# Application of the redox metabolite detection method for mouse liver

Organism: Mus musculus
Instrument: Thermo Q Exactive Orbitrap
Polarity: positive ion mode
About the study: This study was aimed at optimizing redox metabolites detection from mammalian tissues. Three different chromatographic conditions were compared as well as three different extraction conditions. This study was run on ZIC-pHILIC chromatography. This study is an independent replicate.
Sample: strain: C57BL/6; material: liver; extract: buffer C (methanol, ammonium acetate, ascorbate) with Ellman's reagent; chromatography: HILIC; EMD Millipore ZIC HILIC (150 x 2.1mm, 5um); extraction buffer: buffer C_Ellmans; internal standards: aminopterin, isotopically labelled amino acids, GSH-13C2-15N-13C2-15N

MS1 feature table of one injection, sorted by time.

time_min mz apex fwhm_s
1.82 84.619 2.5e5 7
1.82 610.183 2.4e5 15
1.82 89.953 2.3e5 6
1.82 92.620 1.7e5 13
1.82 92.619 1.6e5 13
1.82 201.641 1.4e5 15
1.82 724.527 1.4e5 22
1.82 89.952 1.3e5 24
1.82 82.278 1.2e5 12
1.82 92.285 1.1e5 15
1.82 85.056 1.1e5 9
1.82 82.279 1.0e5 15
1.82 538.519 9.8e4 7
1.85 86.726 2.5e5 13
1.85 90.178 2.4e5 21
1.85 87.509 2.4e5 21
1.85 92.507 2.3e5 15
1.85 90.176 2.2e5 15
1.85 92.844 1.4e5 21
1.85 92.283 1.3e5 10
1.85 195.641 1.1e5 12
1.85 223.064 1.1e5 15
1.85 820.617 9.3e4 12
1.85 90.289 7.0e4 10
1.87 714.505 2.5e5 16
1.87 87.285 2.4e5 10
1.87 81.394 2.4e5 15
1.87 92.731 2.0e5 25
1.87 81.393 2.0e5 16
1.87 189.641 1.6e5 19
1.87 750.538 1.3e5 16
1.87 89.393 1.3e5 15
1.87 84.732 1.2e5 27
1.87 87.621 1.1e5 25
1.87 802.537 1.1e5 15
1.87 800.578 1.1e5 12
1.87 90.288 8.8e4 7
1.90 746.604 2.3e5 37
1.90 744.587 1.7e5 9
1.90 766.573 1.6e5 12
1.90 758.220 1.5e5 9
1.90 81.506 1.3e5 13
1.90 89.394 1.3e5 13
1.90 84.730 1.2e5 21
1.90 81.617 1.2e5 18
1.90 163.075 1.2e5 16
1.90 90.290 1.2e5 16
1.90 81.504 1.1e5 18
1.90 758.016 9.5e4 10
1.92 783.644 1.7e5 12
1.92 822.561 1.6e5 10
1.92 775.601 1.5e5 19
1.92 818.605 1.4e5 10
1.92 470.068 1.3e5 6
1.92 92.843 1.2e5 19
1.95 800.613 2.1e5 18
1.95 824.614 2.1e5 21
1.95 811.665 2.0e5 24
1.95 468.389 1.5e5 19
1.95 862.626 1.5e5 15
1.95 678.469 1.4e5 9
1.95 701.558 1.3e5 13
1.95 81.618 1.3e5 25
1.95 512.415 1.1e5 22
1.95 570.282 1.1e5 10
1.95 474.008 9.8e4 6
1.95 184.077 8.0e4 12
1.95 87.622 7.6e4 16
1.97 369.351 2.0e5 13
1.97 482.420 1.9e5 15
1.97 720.588 1.7e5 16
1.97 747.607 1.6e5 30
1.97 317.210 1.2e5 6
1.97 78.174 1.1e5 16
1.97 526.312 1.1e5 10
1.97 104.071 1.1e5 16
1.97 666.433 9.3e4 9
2.00 601.334 2.4e5 15
2.00 752.519 1.3e5 12
2.00 167.154 9.4e4 46
2.00 136.105 8.2e4 9
2.02 74.099 1.4e5 15
2.02 548.370 1.2e5 10
2.05 603.292 1.3e5 9
2.05 580.361 1.1e5 9
2.07 550.387 2.5e5 22
2.07 452.373 2.1e5 16
2.07 209.153 1.5e5 7
2.07 508.339 1.4e5 12
2.07 732.607 1.3e5 9
2.09 269.226 2.1e5 36
2.09 570.354 2.1e5 16
2.09 113.107 1.7e5 31
2.09 273.253 1.0e5 9
2.09 306.206 9.9e4 7
2.12 517.330 2.3e5 9
2.14 452.277 2.1e5 10
2.14 613.350 1.7e5 10
2.14 815.692 1.4e5 28
2.17 482.360 1.9e5 18
2.17 372.310 1.3e5 16
2.17 214.180 1.3e5 10
2.17 98.984 8.3e4 16
2.19 382.295 2.3e5 15
2.19 254.075 1.8e5 13
2.19 444.332 9.9e4 57
2.22 786.657 2.4e5 18
2.22 152.026 2.1e5 15
2.22 476.306 1.7e5 10
2.22 165.028 1.7e5 18
2.22 192.168 1.1e5 34
2.22 236.222 1.1e5 103
2.22 222.206 7.9e4 63
2.24 207.053 2.3e5 13
2.24 165.047 2.2e5 13
2.24 168.039 1.9e5 15
2.24 344.299 1.8e5 12
2.24 371.327 1.8e5 16
2.24 432.280 1.7e5 10
2.24 244.190 1.6e5 15
2.24 116.107 1.0e5 24
2.24 91.769 9.0e4 31
2.27 462.267 2.6e5 12
2.27 226.180 2.5e5 12
2.27 561.356 2.1e5 13
2.27 128.062 1.9e5 15
2.27 442.352 1.6e5 15
2.27 180.102 1.4e5 13
2.27 138.995 1.4e5 21
2.27 297.058 1.4e5 40
2.27 313.143 1.3e5 39
2.27 167.007 1.2e5 12
2.27 434.334 9.9e4 33
2.29 116.062 1.7e5 18
2.29 153.070 1.2e5 12
2.29 812.669 1.1e5 12
2.32 115.054 2.6e5 12
2.32 151.031 2.2e5 15
2.32 191.044 1.9e5 10
2.32 267.116 1.8e5 12
2.32 538.281 1.4e5 9
2.34 788.669 1.9e5 63
2.34 307.201 1.7e5 9
2.34 223.993 1.5e5 15
2.34 245.186 1.5e5 7
2.34 73.065 1.4e5 31
2.34 576.410 1.3e5 283
2.34 214.180 8.5e4 15
2.34 151.112 7.0e4 15
2.37 225.049 2.1e5 19
2.37 282.279 1.4e5 19
2.37 413.147 1.1e5 6
2.37 526.431 9.1e4 31
2.39 253.091 1.9e5 10
2.39 136.105 1.9e5 13
2.39 362.253 1.3e5 7
2.39 512.416 9.5e4 13
2.39 209.064 9.5e4 13
2.39 349.237 9.1e4 12
2.39 130.086 8.3e4 12
2.39 89.842 7.0e4 21
2.39 294.227 7.0e4 67
2.39 182.190 6.5e4 18
2.42 300.201 2.5e5 6
2.42 447.347 2.1e5 387
2.42 316.248 1.4e5 7
2.42 87.175 1.4e5 10
2.42 620.436 1.2e5 95
2.42 172.133 1.1e5 18
2.42 322.295 8.6e4 75
2.42 312.167 6.3e4 9
2.44 347.221 1.3e5 10
2.44 786.658 1.2e5 19
2.44 235.169 1.0e5 13
2.44 388.393 8.5e4 33
2.44 829.554 8.4e4 30
2.44 196.097 8.4e4 7
2.44 270.089 8.4e4 9
2.44 75.093 8.3e4 61
2.44 209.154 7.4e4 10
2.44 904.588 7.0e4 25
2.44 636.165 5.0e4 10
2.47 265.110 1.3e5 10
2.47 74.099 1.2e5 10
2.47 207.039 1.1e5 12
2.47 839.459 1.1e5 12
2.47 745.556 7.8e4 25
2.47 380.337 6.7e4 244
2.47 538.163 6.2e4 131
2.49 295.120 1.6e5 13
2.49 297.118 5.7e4 10
2.52 228.096 1.0e5 10
2.52 438.379 9.6e4 300
2.52 117.102 4.2e4 12
2.54 128.107 1.4e5 19
2.54 372.066 8.9e4 54
2.54 418.144 8.2e4 12
2.54 234.185 6.4e4 12
2.54 115.112 5.6e4 38
2.57 177.047 2.5e5 13
2.57 211.070 1.1e5 16
2.57 179.044 1.0e5 19
2.57 256.055 6.7e4 18
2.57 141.139 6.4e4 16
2.57 856.579 5.9e4 16
2.57 302.305 5.6e4 10
2.57 341.397 5.3e4 10
2.57 167.107 4.7e4 7
2.59 219.095 1.6e5 16
2.59 274.201 1.2e5 22
2.59 212.149 8.9e4 12
2.59 240.114 7.2e4 9
2.59 241.076 4.8e4 12
2.59 186.197 4.6e4 13
2.62 240.180 2.1e5 15
2.62 163.087 1.3e5 13
2.62 424.363 8.5e4 40
2.62 101.060 6.1e4 33
2.67 215.158 5.6e4 129
2.67 132.102 4.6e4 12
2.67 611.184 4.5e4 41
2.69 221.096 1.1e5 16
2.69 874.784 9.8e4 85
2.69 836.768 9.0e4 69
2.69 167.081 8.2e4 10
2.69 796.524 8.0e4 25
2.69 272.104 6.7e4 10
2.69 139.050 5.3e4 19
2.72 254.058 2.3e5 24
2.72 255.065 1.1e5 12
2.72 181.026 9.6e4 7
2.72 656.582 9.1e4 60
2.72 214.180 6.2e4 26
2.72 798.537 5.7e4 12
2.72 368.352 5.5e4 21
2.72 172.097 5.1e4 6
2.72 836.542 4.9e4 9
2.72 90.091 4.6e4 17
2.74 304.175 5.2e4 201
2.74 118.086 4.9e4 12
2.74 214.091 4.6e4 14
2.77 879.818 6.8e4 61
2.77 334.338 3.7e4 17
2.79 211.180 1.3e5 60
2.79 221.036 9.6e4 20
2.79 900.800 9.2e4 76
2.79 193.041 7.8e4 17
2.79 159.149 5.9e4 63
2.79 117.139 4.9e4 52
2.79 72.081 4.1e4 9
2.82 269.095 1.4e5 21
2.82 488.301 5.8e4 77
2.82 107.070 5.2e4 11
2.82 580.323 4.6e4 20
2.82 360.977 4.5e4 8
2.82 326.378 4.3e4 18
2.84 97.991 4.7e4 15
2.84 251.123 3.9e4 12
2.84 638.571 3.7e4 20
2.87 402.131 2.3e5 21
2.87 294.140 2.3e5 14
2.87 170.045 1.2e5 14
2.87 217.057 7.5e4 14
2.87 291.253 4.8e4 43
2.87 133.086 4.3e4 15
2.89 902.816 2.3e5 80
2.89 256.073 1.7e5 30
2.89 196.154 9.8e4 12
2.89 284.934 6.5e4 38
2.89 188.055 6.2e4 17
2.89 117.102 6.0e4 55
2.89 156.138 5.3e4 80
2.89 295.165 4.8e4 15
2.89 180.087 4.8e4 9
2.89 206.139 4.6e4 9
2.89 182.190 4.4e4 21
2.89 821.741 4.1e4 9
2.89 846.753 3.9e4 14
2.92 130.086 1.6e5 17
2.92 906.842 6.7e4 63
2.92 169.170 5.6e4 32
2.92 393.286 4.7e4 15
2.92 226.159 3.8e4 21
2.92 159.157 3.5e4 17
2.94 298.096 9.5e4 17
2.94 824.768 8.0e4 67
2.94 132.102 4.6e4 26
2.94 229.235 4.0e4 17
2.99 128.953 7.5e4 46
2.99 289.273 4.2e4 21
2.99 169.097 3.6e4 11
3.02 417.021 7.7e4 18
3.02 185.165 4.1e4 11
3.02 463.147 3.7e4 24
3.02 178.035 3.4e4 21
3.04 415.042 1.7e5 33
3.04 358.980 9.6e4 33
3.04 137.071 6.9e4 19
3.04 190.050 5.9e4 23
3.04 795.725 4.5e4 18
3.07 74.099 1.2e5 43
3.07 233.915 1.0e5 15
3.07 149.014 1.0e5 17
3.07 235.913 1.0e5 12
3.07 417.040 9.6e4 34
3.07 103.956 8.7e4 14
3.07 308.953 4.6e4 29
3.09 304.212 1.0e5 22
3.09 253.191 9.0e4 21
3.09 261.242 8.5e4 408
3.09 247.107 8.3e4 19
3.09 234.077 7.9e4 52
3.09 366.212 7.8e4 23
3.09 74.099 4.9e4 21
3.09 150.027 4.0e4 23
3.12 904.830 2.1e5 61
3.12 876.800 2.1e5 76
3.12 432.123 1.8e5 27
3.12 449.366 1.5e5 76
3.12 822.753 1.5e5 64
3.12 492.405 1.4e5 67
3.12 850.784 1.2e5 75
3.12 878.814 1.2e5 64
3.12 932.860 8.0e4 58
3.12 684.612 7.8e4 66
3.12 472.340 7.5e4 63
3.12 712.643 7.2e4 55
3.12 796.737 6.1e4 72
3.12 614.483 5.7e4 13
3.12 166.098 5.7e4 58
3.12 520.436 5.5e4 54
3.12 292.165 5.2e4 14
3.12 151.112 4.5e4 20
3.12 169.122 4.0e4 8
3.12 473.103 3.8e4 15
3.14 464.373 2.3e5 75
3.14 339.264 1.2e5 52
3.14 476.322 7.0e4 43
3.14 116.107 6.5e4 42
3.14 400.254 6.3e4 39
3.14 305.160 6.2e4 15
3.14 601.523 5.4e4 58
3.14 838.782 5.2e4 57
3.14 477.398 5.0e4 54
3.14 929.834 5.0e4 25
3.14 378.357 4.7e4 21
3.14 863.787 4.3e4 11
3.14 322.259 3.9e4 12
3.17 80.049 1.3e5 16
3.17 820.738 7.3e4 73
3.17 471.105 6.5e4 37
3.17 810.752 6.5e4 75
3.17 514.932 6.3e4 29
3.17 341.397 5.8e4 64
3.17 78.034 5.6e4 9
3.17 654.566 5.3e4 43
3.17 253.083 4.5e4 18
3.17 285.200 4.4e4 34
3.17 97.991 4.3e4 28
3.17 319.284 4.1e4 19
3.17 177.055 3.9e4 27
3.19 505.981 9.1e4 22
3.19 823.757 8.0e4 54
3.19 518.432 7.6e4 58
3.19 435.300 7.3e4 73
3.19 794.722 7.2e4 82
3.19 875.787 6.5e4 73
3.19 127.112 5.0e4 13
3.19 768.705 4.7e4 64
3.19 206.067 4.4e4 27
3.19 275.258 4.2e4 7
3.19 270.315 4.0e4 18
3.19 232.170 4.0e4 39
3.22 438.092 2.1e5 19
3.22 930.848 1.8e5 52
3.22 79.041 1.4e5 13
3.22 244.154 1.1e5 18
3.22 848.768 1.1e5 72
3.22 851.787 8.3e4 63
3.22 864.799 7.1e4 49
3.22 493.408 5.6e4 58
3.22 148.025 5.1e4 70
3.22 837.772 4.9e4 55
3.22 305.303 4.7e4 62
3.22 153.091 4.5e4 13
3.22 115.123 3.8e4 15
3.22 149.060 3.6e4 16
3.24 136.039 1.8e5 10
3.24 476.394 1.7e5 96
3.24 905.835 1.2e5 61
3.24 437.345 9.3e4 72
3.24 852.796 7.8e4 54
3.24 556.441 7.5e4 21
3.24 170.118 7.0e4 22
3.24 262.165 7.0e4 18
3.24 119.060 6.5e4 9
3.24 304.248 6.4e4 45
3.24 364.342 5.9e4 58
3.24 369.351 5.9e4 22
3.24 792.706 5.7e4 12
